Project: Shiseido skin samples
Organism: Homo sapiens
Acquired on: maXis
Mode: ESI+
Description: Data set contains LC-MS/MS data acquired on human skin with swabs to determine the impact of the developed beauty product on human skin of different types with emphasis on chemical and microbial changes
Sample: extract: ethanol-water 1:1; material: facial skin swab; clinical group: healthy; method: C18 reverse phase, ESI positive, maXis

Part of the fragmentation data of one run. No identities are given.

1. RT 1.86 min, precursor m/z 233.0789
<pre>
> 188.990	40
> 205.023	132
> 209.086	107
> 215.074	64
> 216.050	140
> 216.959	87
> 233.080	999
</pre>

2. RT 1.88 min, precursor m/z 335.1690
<pre>
> 95.083	24
> 129.101	43
> 233.071	46
> 253.196	39
> 281.964	23
> 294.036	17
> 317.304	27
> 325.040	39
> 333.119	22
> 333.182	26
> 335.167	999
</pre>

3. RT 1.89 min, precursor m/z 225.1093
<pre>
> 123.046	144
> 139.036	168
> 167.104	141
> 174.020	154
> 179.009	133
> 183.999	117
> 184.967	120
> 185.007	156
> 192.037	121
> 204.046	121
> 207.101	181
> 210.112	138
> 214.074	122
> 225.110	999
</pre>

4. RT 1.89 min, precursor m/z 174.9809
<pre>
> 156.974	566
> 174.983	999
</pre>

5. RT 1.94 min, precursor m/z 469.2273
<pre>
> 223.096	87
> 224.094	82
> 243.024	69
> 267.119	69
> 273.162	95
> 291.097	101
> 299.831	69
> 336.182	117
> 337.104	75
> 384.970	88
> 407.452	76
> 417.329	81
> 429.423	108
> 469.224	999
</pre>

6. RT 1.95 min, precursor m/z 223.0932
<pre>
> 85.026	79
> 172.117	90
> 207.067	53
> 223.095	999
</pre>

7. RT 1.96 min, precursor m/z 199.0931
<pre>
> 121.062	100
> 167.105	166
> 174.985	209
> 181.028	41
> 181.084	309
> 182.982	116
> 199.095	999
</pre>

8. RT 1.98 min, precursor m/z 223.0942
<pre>
> 162.030	26
> 183.016	77
> 183.102	41
> 186.988	65
> 206.115	83
> 215.022	55
> 223.095	999
</pre>

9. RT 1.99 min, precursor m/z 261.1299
<pre>
> 171.001	223
> 181.050	197
> 199.088	212
> 205.101	401
> 207.058	280
> 208.049	207
> 209.021	260
> 224.936	246
> 232.064	252
> 242.084	215
> 242.984	202
> 243.053	286
> 254.956	218
> 261.128	999
</pre>

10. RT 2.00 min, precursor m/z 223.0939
<pre>
> 123.044	42
> 129.983	65
> 151.035	74
> 159.971	56
> 198.015	49
> 205.081	73
> 206.136	114
> 206.980	63
> 223.094	999
</pre>

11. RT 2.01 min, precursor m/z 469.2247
<pre>
> 185.007	41
> 215.032	50
> 230.111	42
> 231.060	39
> 275.107	37
> 291.121	36
> 335.105	38
> 338.854	38
> 354.703	43
> 356.155	36
> 373.400	45
> 437.134	48
> 467.194	170
> 469.226	999
</pre>

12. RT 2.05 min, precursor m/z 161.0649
<pre>
> 84.053	14
> 100.117	12
> 113.035	16
> 119.001	16
> 125.985	12
> 126.044	43
> 139.052	183
> 143.994	38
> 145.016	12
> 145.037	14
> 147.883	15
> 148.062	75
> 149.058	19
> 161.065	999
</pre>

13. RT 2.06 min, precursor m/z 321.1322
<pre>
> 101.060	31
> 139.044	46
> 140.047	51
> 160.989	29
> 161.069	38
> 199.026	34
> 202.075	31
> 213.033	50
> 239.019	26
> 288.023	25
> 301.092	30
> 303.290	30
> 319.133	86
> 321.132	999
</pre>

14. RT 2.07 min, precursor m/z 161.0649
<pre>
> 84.960	87
> 90.946	14
> 97.967	24
> 100.991	16
> 117.039	21
> 119.002	44
> 125.002	25
> 126.045	91
> 137.008	23
> 139.054	199
> 143.994	35
> 145.013	37
> 148.061	50
> 161.065	999
</pre>

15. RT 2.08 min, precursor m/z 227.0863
<pre>
> 113.129	180
> 139.038	442
> 140.040	150
> 145.020	247
> 151.041	528
> 153.051	233
> 174.026	247
> 183.029	169
> 184.966	197
> 208.139	136
> 208.991	169
> 209.949	158
> 225.107	146
> 227.084	999
</pre>

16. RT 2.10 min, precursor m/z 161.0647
<pre>
> 84.952	18
> 84.965	32
> 102.968	21
> 113.037	18
> 113.962	23
> 117.026	22
> 126.044	67
> 127.046	19
> 139.052	180
> 145.015	24
> 145.029	28
> 148.055	79
> 153.062	24
> 161.065	999
</pre>

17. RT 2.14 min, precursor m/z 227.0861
<pre>
> 95.048	107
> 97.064	101
> 119.058	125
> 124.076	113
> 144.962	98
> 145.017	129
> 205.044	99
> 207.058	110
> 209.163	128
> 210.974	107
> 211.066	417
> 216.066	134
> 217.047	103
> 227.086	999
</pre>

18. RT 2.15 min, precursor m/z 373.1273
<pre>
> 147.074	233
> 156.079	215
> 239.074	299
> 243.181	207
> 252.039	281
> 264.105	230
> 277.075	244
> 306.990	169
> 319.995	224
> 331.216	258
> 343.132	178
> 354.206	218
> 357.215	999
> 358.220	238
</pre>

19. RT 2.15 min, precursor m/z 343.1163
<pre>
> 137.062	123
> 165.104	121
> 183.045	126
> 234.177	148
> 236.974	142
> 239.084	163
> 247.144	120
> 263.108	136
> 268.059	175
> 301.092	153
> 304.054	126
> 326.021	121
> 331.219	126
> 343.118	999
</pre>

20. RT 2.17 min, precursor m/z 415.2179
<pre>
> 133.089	450
> 134.093	358
> 151.096	696
> 153.055	609
> 155.072	335
> 171.067	370
> 215.092	999
> 259.116	892
> 261.127	537
> 321.168	318
> 383.192	569
> 384.189	352
> 395.198	421
> 408.896	309
</pre>

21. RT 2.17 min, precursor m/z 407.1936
<pre>
> 104.109	52
> 181.066	57
> 197.078	57
> 235.072	48
> 241.089	53
> 298.852	50
> 317.110	50
> 347.166	413
> 348.157	52
> 348.200	57
> 350.876	51
> 366.912	59
> 370.881	53
> 407.190	999
</pre>

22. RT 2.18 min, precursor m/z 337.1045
<pre>
> 137.062	182
> 157.135	164
> 170.058	114
> 223.110	177
> 224.068	148
> 235.875	182
> 243.054	229
> 252.074	195
> 260.963	118
> 328.863	195
> 335.112	309
> 335.183	188
> 335.235	150
> 337.104	999
</pre>

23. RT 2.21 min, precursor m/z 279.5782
<pre>
> 170.002	256
> 185.079	654
> 189.007	182
> 196.050	178
> 201.011	173
> 209.049	223
> 221.016	162
> 237.030	178
> 242.129	189
> 259.068	609
> 268.072	999
> 269.057	165
> 272.138	158
> 277.077	501
</pre>

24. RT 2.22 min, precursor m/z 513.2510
<pre>
> 191.068	99
> 316.850	87
> 367.150	124
> 384.087	137
> 397.151	123
> 400.813	139
> 404.099	75
> 419.069	101
> 423.940	102
> 447.931	85
> 499.104	76
> 507.997	92
> 511.230	557
> 513.253	999
</pre>

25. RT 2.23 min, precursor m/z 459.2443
<pre>
> 109.029	103
> 133.086	229
> 151.101	89
> 153.053	195
> 171.063	209
> 185.081	262
> 195.121	257
> 215.090	629
> 229.106	253
> 259.118	999
> 260.119	117
> 303.147	435
> 427.219	449
> 428.222	159
</pre>

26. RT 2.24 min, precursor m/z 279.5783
<pre>
> 175.053	147
> 185.012	137
> 185.048	153
> 185.084	498
> 186.081	163
> 201.037	160
> 223.058	258
> 251.078	233
> 258.976	137
> 259.064	197
> 268.073	999
> 268.947	133
> 277.078	299
> 278.066	135
</pre>

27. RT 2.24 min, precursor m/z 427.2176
<pre>
> 89.059	210
> 153.053	615
> 166.056	235
> 185.078	330
> 195.121	351
> 215.091	739
> 221.144	216
> 249.099	432
> 259.119	999
> 261.131	289
> 270.917	212
> 303.141	418
> 410.236	243
> 427.214	415
</pre>

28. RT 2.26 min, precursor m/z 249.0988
<pre>
> 116.029	37
> 145.020	48
> 146.045	53
> 163.025	33
> 168.065	33
> 180.056	52
> 189.044	38
> 189.060	31
> 191.052	34
> 207.062	37
> 218.080	38
> 227.084	92
> 233.082	81
> 249.100	999
</pre>

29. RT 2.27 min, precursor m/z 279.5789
<pre>
> 115.043	173
> 153.056	209
> 168.041	136
> 170.061	142
> 183.064	167
> 185.080	999
> 202.101	189
> 223.053	223
> 232.064	194
> 251.075	309
> 259.068	619
> 268.069	770
> 269.076	136
> 277.085	212
</pre>

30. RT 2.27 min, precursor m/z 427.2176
<pre>
> 133.082	328
> 151.098	269
> 153.055	999
> 171.057	215
> 185.077	768
> 190.067	225
> 215.091	676
> 259.112	804
> 261.123	245
> 303.148	739
> 304.144	277
> 305.152	243
> 381.125	239
> 427.211	525
</pre>

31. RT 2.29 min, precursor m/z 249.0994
<pre>
> 125.036	39
> 126.042	41
> 127.036	35
> 144.048	121
> 145.019	39
> 148.058	38
> 158.042	96
> 160.061	48
> 163.026	40
> 207.052	82
> 229.067	50
> 233.088	157
> 247.057	40
> 249.099	999
</pre>

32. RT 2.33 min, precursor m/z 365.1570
<pre>
> 97.027	80
> 100.990	94
> 145.102	50
> 166.081	77
> 234.107	81
> 239.006	70
> 276.215	35
> 277.087	59
> 281.116	61
> 305.121	83
> 312.889	56
> 353.021	66
> 363.161	409
> 365.159	999
</pre>

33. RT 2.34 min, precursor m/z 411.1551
<pre>
> 184.067	63
> 207.058	84
> 233.099	64
> 251.153	75
> 277.103	90
> 278.100	84
> 299.083	66
> 345.052	68
> 353.174	73
> 365.148	999
> 366.155	190
> 368.859	61
> 395.206	69
> 409.189	550
</pre>

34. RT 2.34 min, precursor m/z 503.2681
<pre>
> 97.032	181
> 133.085	363
> 153.056	569
> 177.113	304
> 185.083	327
> 195.122	367
> 215.089	488
> 239.153	199
> 259.119	999
> 260.122	323
> 303.148	426
> 347.173	363
> 471.244	917
> 472.247	186
</pre>

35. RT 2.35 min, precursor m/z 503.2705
<pre>
> 133.086	199
> 153.055	253
> 177.111	159
> 195.121	240
> 215.092	532
> 229.107	151
> 230.111	104
> 239.151	123
> 259.117	999
> 260.121	159
> 273.136	143
> 303.143	475
> 347.169	234
> 471.246	288
</pre>

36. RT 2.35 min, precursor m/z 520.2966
<pre>
> 127.044	84
> 171.064	104
> 177.111	189
> 185.081	156
> 195.122	165
> 215.091	223
> 239.150	116
> 259.118	410
> 271.113	122
> 303.142	303
> 304.148	110
> 347.167	156
> 471.240	999
> 472.245	265
</pre>

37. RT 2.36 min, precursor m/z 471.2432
<pre>
> 109.030	763
> 113.060	327
> 171.062	478
> 195.124	755
> 215.089	733
> 218.110	321
> 239.151	381
> 259.119	999
> 271.118	349
> 273.095	313
> 293.987	294
> 303.151	919
> 347.166	395
> 425.141	310
</pre>

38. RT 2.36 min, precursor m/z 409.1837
<pre>
> 170.980	80
> 183.079	78
> 189.112	84
> 225.064	74
> 238.109	81
> 269.063	92
> 271.100	105
> 277.110	89
> 287.020	86
> 333.158	84
> 359.868	100
> 371.916	89
> 407.188	108
> 409.180	999
</pre>

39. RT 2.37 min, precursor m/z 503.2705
<pre>
> 133.085	261
> 153.055	498
> 171.067	124
> 195.121	297
> 197.079	201
> 215.093	346
> 229.107	143
> 259.118	999
> 260.122	139
> 303.142	960
> 304.150	146
> 347.172	562
> 348.177	97
> 471.245	397
</pre>

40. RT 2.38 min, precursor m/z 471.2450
<pre>
> 139.055	203
> 153.058	660
> 177.114	220
> 197.079	423
> 215.085	267
> 216.095	196
> 223.957	206
> 229.105	283
> 259.120	999
> 260.120	421
> 303.144	994
> 304.157	512
> 347.180	421
> 471.241	197
</pre>

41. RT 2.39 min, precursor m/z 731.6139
<pre>
> 251.088	30
> 255.101	56
> 271.112	999
> 271.152	54
> 272.114	130
> 287.067	45
> 320.120	36
> 487.702	32
> 491.980	35
> 550.657	31
> 679.303	32
</pre>

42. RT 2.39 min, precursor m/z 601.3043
<pre>
> 245.070	29
> 247.024	24
> 282.109	32
> 287.068	35
> 299.886	27
> 357.057	35
> 403.948	27
> 407.181	36
> 435.148	42
> 541.214	27
> 541.273	34
> 566.789	25
> 599.295	119
> 601.302	999
</pre>

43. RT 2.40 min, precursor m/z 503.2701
<pre>
> 133.087	133
> 153.056	203
> 171.066	133
> 195.125	159
> 197.081	107
> 215.091	268
> 229.109	85
> 241.107	120
> 259.118	582
> 260.122	76
> 303.144	999
> 304.148	117
> 347.169	554
> 471.243	268
</pre>

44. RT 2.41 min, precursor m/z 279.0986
<pre>
> 123.044	360
> 131.072	331
> 135.008	427
> 137.044	379
> 142.056	331
> 147.118	317
> 179.003	999
> 179.043	509
> 201.011	461
> 205.918	490
> 221.018	451
> 225.118	360
> 262.002	351
> 262.090	408
</pre>

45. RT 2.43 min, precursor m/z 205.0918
<pre>
> 119.006	8
> 126.044	14
> 139.054	25
> 161.066	143
> 174.069	12
> 179.007	11
> 181.038	23
> 183.077	214
> 184.078	28
> 185.027	10
> 185.970	10
> 188.971	8
> 189.048	25
> 205.091	999
</pre>

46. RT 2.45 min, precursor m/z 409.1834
<pre>
> 124.039	14
> 173.151	6
> 189.046	12
> 192.113	8
> 250.070	16
> 251.072	6
> 293.118	7
> 312.108	9
> 348.080	9
> 353.016	8
> 378.983	6
> 388.880	7
> 407.188	18
> 409.183	999
</pre>

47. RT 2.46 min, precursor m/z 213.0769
<pre>
> 134.974	201
> 141.051	237
> 155.093	184
> 156.008	195
> 160.047	374
> 162.064	204
> 167.117	357
> 189.004	226
> 189.955	162
> 193.944	257
> 195.113	209
> 203.021	212
> 205.015	193
> 213.078	999
</pre>

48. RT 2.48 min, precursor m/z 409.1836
<pre>
> 106.031	53
> 213.086	54
> 249.115	136
> 268.082	102
> 273.267	62
> 283.084	74
> 293.130	184
> 315.033	77
> 352.873	77
> 369.130	121
> 369.170	58
> 369.220	54
> 407.190	456
> 409.184	999
</pre>

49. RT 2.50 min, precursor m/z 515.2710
<pre>
> 133.088	270
> 141.053	286
> 153.055	737
> 154.059	427
> 179.067	340
> 215.091	408
> 229.108	246
> 239.149	258
> 259.120	999
> 261.134	214
> 293.130	635
> 303.143	562
> 347.170	877
> 391.194	719
</pre>

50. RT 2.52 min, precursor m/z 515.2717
<pre>
> 125.065	138
> 133.084	134
> 153.055	323
> 177.111	168
> 190.068	190
> 215.089	191
> 216.096	164
> 259.119	421
> 285.137	216
> 293.124	999
> 303.147	638
> 347.167	598
> 391.199	288
> 392.197	224
</pre>

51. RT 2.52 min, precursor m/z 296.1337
<pre>
> 125.063	109
> 143.073	142
> 161.074	86
> 170.048	103
> 191.044	99
> 195.066	128
> 210.078	106
> 219.083	182
> 226.080	122
> 261.123	106
> 273.108	128
> 273.133	85
> 294.126	999
> 296.129	387
</pre>

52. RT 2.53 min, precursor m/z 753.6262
<pre>
> 138.045	33
> 160.055	36
> 171.054	43
> 180.062	32
> 224.080	40
> 237.059	50
> 277.115	126
> 285.140	31
> 293.126	999
> 294.125	67
> 295.117	107
> 297.143	37
> 499.159	32
> 520.667	35
</pre>

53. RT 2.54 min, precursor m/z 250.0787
<pre>
> 98.979	63
> 107.051	218
> 112.997	64
> 137.029	74
> 143.003	124
> 149.092	63
> 184.055	101
> 193.062	509
> 201.009	113
> 202.069	70
> 223.080	87
> 228.067	63
> 237.028	89
> 250.077	999
</pre>

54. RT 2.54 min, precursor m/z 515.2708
<pre>
> 131.070	265
> 133.087	385
> 153.054	999
> 175.093	446
> 213.070	289
> 215.088	417
> 217.104	367
> 237.110	283
> 239.147	383
> 259.118	745
> 283.175	362
> 303.142	865
> 453.217	268
> 512.269	270
</pre>

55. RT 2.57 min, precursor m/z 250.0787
<pre>
> 87.045	86
> 97.029	117
> 107.049	243
> 170.994	88
> 182.996	82
> 184.055	195
> 185.038	66
> 193.066	345
> 195.019	68
> 201.005	89
> 202.068	115
> 219.020	160
> 237.027	194
> 250.078	999
</pre>

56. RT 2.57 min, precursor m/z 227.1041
<pre>
> 123.049	7
> 139.049	9
> 152.064	7
> 161.069	36
> 174.070	13
> 183.079	113
> 184.081	8
> 187.026	10
> 189.042	41
> 205.091	193
> 207.053	40
> 209.119	7
> 220.107	12
> 227.104	999
</pre>

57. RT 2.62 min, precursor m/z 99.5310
<pre>
> 88.719	155
> 91.029	999
</pre>

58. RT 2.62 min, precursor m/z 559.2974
<pre>
> 133.092	192
> 151.097	168
> 153.052	481
> 195.119	160
> 197.079	202
> 215.090	191
> 239.153	149
> 241.111	226
> 259.117	442
> 303.140	647
> 347.174	999
> 391.193	544
> 392.211	215
> 443.322	151
</pre>

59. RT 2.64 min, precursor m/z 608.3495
<pre>
> 133.086	263
> 153.056	291
> 239.147	175
> 241.110	182
> 259.118	532
> 285.133	275
> 303.144	507
> 315.140	221
> 347.170	436
> 391.198	753
> 435.221	267
> 559.297	999
> 560.300	358
> 608.349	572
</pre>

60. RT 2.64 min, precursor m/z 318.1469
<pre>
> 89.063	104
> 97.026	49
> 175.090	53
> 195.066	100
> 205.090	50
> 213.069	46
> 219.079	66
> 229.106	57
> 241.066	54
> 250.097	58
> 261.111	47
> 303.141	108
> 316.144	156
> 318.145	999
</pre>

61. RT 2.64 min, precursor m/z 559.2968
<pre>
> 133.086	474
> 153.056	746
> 193.109	363
> 241.111	316
> 259.123	999
> 260.126	331
> 266.071	264
> 285.135	500
> 303.144	566
> 304.151	525
> 347.162	340
> 389.158	268
> 509.770	275
> 559.295	259
</pre>

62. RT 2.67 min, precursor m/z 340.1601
<pre>
> 189.076	117
> 193.066	90
> 195.068	79
> 219.080	105
> 234.077	78
> 263.108	94
> 277.092	73
> 316.161	81
> 323.103	86
> 323.138	113
> 337.152	105
> 337.654	303
> 338.152	433
> 340.160	999
</pre>

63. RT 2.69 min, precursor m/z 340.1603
<pre>
> 175.051	53
> 177.009	58
> 189.070	65
> 193.068	145
> 217.109	57
> 249.118	115
> 251.078	87
> 320.103	143
> 322.140	86
> 323.130	66
> 329.107	95
> 337.656	168
> 338.154	486
> 340.161	999
</pre>

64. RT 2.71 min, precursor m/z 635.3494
<pre>
> 153.055	176
> 197.080	158
> 241.107	317
> 259.118	238
> 285.134	249
> 303.143	324
> 347.170	644
> 348.174	129
> 391.197	890
> 392.200	173
> 435.223	999
> 436.228	229
> 479.248	379
> 603.324	357
</pre>

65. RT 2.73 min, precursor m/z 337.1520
<pre>
> 145.016	21
> 160.060	22
> 171.047	16
> 189.043	49
> 207.053	48
> 225.068	15
> 233.070	66
> 251.079	39
> 277.095	23
> 314.101	19
> 315.134	21
> 321.140	71
> 322.147	20
> 337.152	999
</pre>

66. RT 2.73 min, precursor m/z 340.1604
<pre>
> 89.058	232
> 133.085	139
> 151.098	160
> 153.052	148
> 193.063	89
> 195.124	229
> 219.090	82
> 239.152	113
> 259.116	91
> 283.178	183
> 303.142	87
> 320.105	130
> 338.152	392
> 340.162	999
</pre>

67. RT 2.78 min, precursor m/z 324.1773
<pre>
> 89.061	907
> 113.061	520
> 133.085	396
> 151.093	948
> 177.117	378
> 179.082	534
> 195.123	999
> 215.098	737
> 239.150	875
> 249.015	378
> 263.261	387
> 303.143	774
> 305.135	387
> 312.104	718
</pre>

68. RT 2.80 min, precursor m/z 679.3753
<pre>
> 109.028	207
> 153.055	382
> 215.089	275
> 241.109	350
> 259.117	606
> 285.134	381
> 303.144	709
> 329.162	227
> 347.169	939
> 391.197	825
> 435.223	999
> 479.249	843
> 480.253	214
> 647.346	415
</pre>

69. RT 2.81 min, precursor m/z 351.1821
<pre>
> 129.052	275
> 131.070	196
> 133.086	231
> 153.054	192
> 173.078	999
> 174.080	230
> 177.111	226
> 217.105	984
> 261.132	512
> 303.145	291
> 305.155	605
> 335.671	189
> 347.170	310
> 349.191	228
</pre>

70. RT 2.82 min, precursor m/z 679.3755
<pre>
> 133.086	106
> 153.055	276
> 197.081	118
> 239.149	112
> 241.108	270
> 259.118	165
> 285.132	163
> 303.145	497
> 347.170	991
> 348.173	148
> 391.198	999
> 392.202	147
> 435.225	423
> 647.349	289
</pre>

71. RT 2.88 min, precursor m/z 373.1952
<pre>
> 89.057	203
> 109.030	147
> 133.087	403
> 173.078	550
> 195.128	187
> 197.080	200
> 217.102	360
> 229.112	232
> 239.151	406
> 261.128	999
> 262.136	170
> 305.159	465
> 347.175	181
> 349.182	343
</pre>

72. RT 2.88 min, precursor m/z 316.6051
<pre>
> 128.983	187
> 167.066	151
> 177.005	146
> 177.105	179
> 181.050	276
> 181.082	154
> 190.013	151
> 190.087	157
> 219.100	154
> 283.050	176
> 284.095	157
> 305.095	999
> 306.102	163
> 314.099	313
</pre>

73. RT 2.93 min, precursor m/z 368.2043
<pre>
> 87.042	217
> 89.059	574
> 127.048	271
> 133.088	999
> 151.095	273
> 153.056	673
> 177.116	547
> 195.122	925
> 217.107	215
> 239.148	393
> 283.176	204
> 303.141	305
> 346.745	259
> 351.232	212
</pre>

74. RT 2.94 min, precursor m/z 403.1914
<pre>
> 109.030	51
> 133.086	48
> 173.077	78
> 195.121	54
> 217.103	118
> 233.070	90
> 251.080	51
> 261.133	134
> 277.096	99
> 305.154	84
> 349.181	75
> 379.194	69
> 387.176	67
> 403.191	999
</pre>

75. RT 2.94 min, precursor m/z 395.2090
<pre>
> 89.059	336
> 133.087	197
> 153.053	202
> 173.079	270
> 177.090	228
> 193.084	205
> 217.103	255
> 241.104	188
> 261.130	999
> 303.145	174
> 305.158	658
> 347.172	271
> 349.184	388
> 393.205	169
</pre>

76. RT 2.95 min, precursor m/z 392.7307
<pre>
> 133.086	764
> 151.099	716
> 173.078	901
> 177.092	809
> 193.088	561
> 195.124	999
> 217.104	889
> 219.103	590
> 239.150	610
> 261.129	510
> 305.161	686
> 347.169	460
> 349.180	694
> 391.195	719
</pre>

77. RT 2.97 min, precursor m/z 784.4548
<pre>
> 109.030	89
> 153.055	139
> 197.080	112
> 241.105	86
> 285.136	117
> 347.169	257
> 391.196	292
> 435.222	348
> 479.248	479
> 480.251	103
> 523.278	133
> 735.400	299
> 736.412	105
> 784.455	999
</pre>

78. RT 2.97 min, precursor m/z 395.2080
<pre>
> 109.029	411
> 133.086	212
> 153.055	581
> 173.079	843
> 217.105	999
> 241.111	208
> 261.133	837
> 285.137	180
> 303.143	213
> 305.157	774
> 349.185	627
> 379.192	203
> 391.199	441
> 393.213	243
</pre>

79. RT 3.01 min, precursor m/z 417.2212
<pre>
> 109.028	306
> 153.056	344
> 173.078	648
> 177.110	294
> 197.083	251
> 217.106	895
> 239.152	261
> 261.130	999
> 285.131	183
> 305.158	789
> 306.164	195
> 347.170	255
> 349.185	493
> 391.194	501
</pre>

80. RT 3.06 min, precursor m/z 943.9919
<pre>
> 291.080	66
> 299.122	74
> 325.045	69
> 365.198	147
> 368.427	79
> 527.377	76
> 543.862	103
> 642.724	66
> 653.168	61
> 665.035	79
> 710.179	66
> 878.477	77
> 899.447	60
> 943.994	999
</pre>

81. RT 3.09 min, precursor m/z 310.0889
<pre>
> 109.967	129
> 166.065	137
> 167.071	529
> 168.072	159
> 181.046	141
> 203.050	178
> 211.070	144
> 219.051	170
> 263.104	186
> 278.117	134
> 291.104	209
> 293.162	133
> 308.150	178
> 310.089	999
</pre>

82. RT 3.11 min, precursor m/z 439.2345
<pre>
> 109.029	277
> 153.060	462
> 173.081	656
> 193.084	300
> 217.103	361
> 241.105	295
> 261.131	578
> 283.178	708
> 295.137	318
> 305.159	999
> 347.164	308
> 349.187	831
> 405.195	550
> 437.172	285
</pre>

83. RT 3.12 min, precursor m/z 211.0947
<pre>
> 109.102	70
> 133.104	81
> 135.117	178
> 149.068	52
> 151.109	59
> 154.137	70
> 172.968	77
> 175.156	60
> 178.072	75
> 192.995	84
> 193.163	44
> 198.143	68
> 201.079	80
> 211.093	999
</pre>

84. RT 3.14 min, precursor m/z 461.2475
<pre>
> 89.060	369
> 109.032	240
> 133.084	518
> 151.097	252
> 153.056	278
> 173.078	666
> 195.126	288
> 199.094	243
> 217.102	999
> 241.103	418
> 261.129	885
> 285.131	296
> 305.154	431
> 349.185	439
</pre>

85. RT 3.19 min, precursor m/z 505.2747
<pre>
> 89.059	471
> 109.029	969
> 153.056	700
> 195.123	566
> 241.110	468
> 261.128	991
> 285.127	572
> 305.158	999
> 344.244	367
> 349.181	684
> 393.205	487
> 479.261	389
> 486.777	545
> 502.738	460
</pre>

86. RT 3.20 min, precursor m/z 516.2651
<pre>
> 107.069	85
> 133.087	200
> 195.127	83
> 217.105	79
> 239.146	87
> 261.135	203
> 305.155	91
> 349.182	181
> 393.217	147
> 494.596	93
> 498.501	109
> 507.495	105
> 513.759	122
> 516.263	999
</pre>

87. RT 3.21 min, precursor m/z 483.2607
<pre>
> 173.077	632
> 195.121	695
> 234.078	515
> 261.131	581
> 305.152	999
> 327.206	601
> 349.180	847
> 354.098	464
> 363.810	484
> 393.210	449
> 436.944	460
> 438.258	433
> 464.867	468
> 481.268	620
</pre>

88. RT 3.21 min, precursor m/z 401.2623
<pre>
> 89.060	307
> 133.086	999
> 152.062	291
> 177.111	611
> 204.105	312
> 276.156	445
> 283.176	297
> 297.137	273
> 380.126	286
> 392.762	346
> 393.231	304
> 395.228	539
> 399.102	304
> 399.199	304
</pre>

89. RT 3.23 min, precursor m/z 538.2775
<pre>
> 98.978	91
> 217.109	126
> 303.077	85
> 324.346	86
> 325.099	85
> 349.183	180
> 350.897	111
> 498.493	116
> 505.234	83
> 512.273	93
> 535.272	251
> 535.766	182
> 536.284	119
> 538.279	999
</pre>

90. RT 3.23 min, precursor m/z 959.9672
<pre>
> 277.962	284
> 324.041	248
> 338.151	254
> 460.334	449
> 481.338	290
> 496.665	296
> 671.461	239
> 699.962	251
> 731.119	272
> 780.452	313
> 814.608	230
> 833.376	296
> 841.570	275
> 959.973	999
</pre>

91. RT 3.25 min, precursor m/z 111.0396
<pre>
> 88.060	740
> 92.991	705
> 96.010	999
> 97.029	767
> 99.012	714
> 100.037	232
</pre>
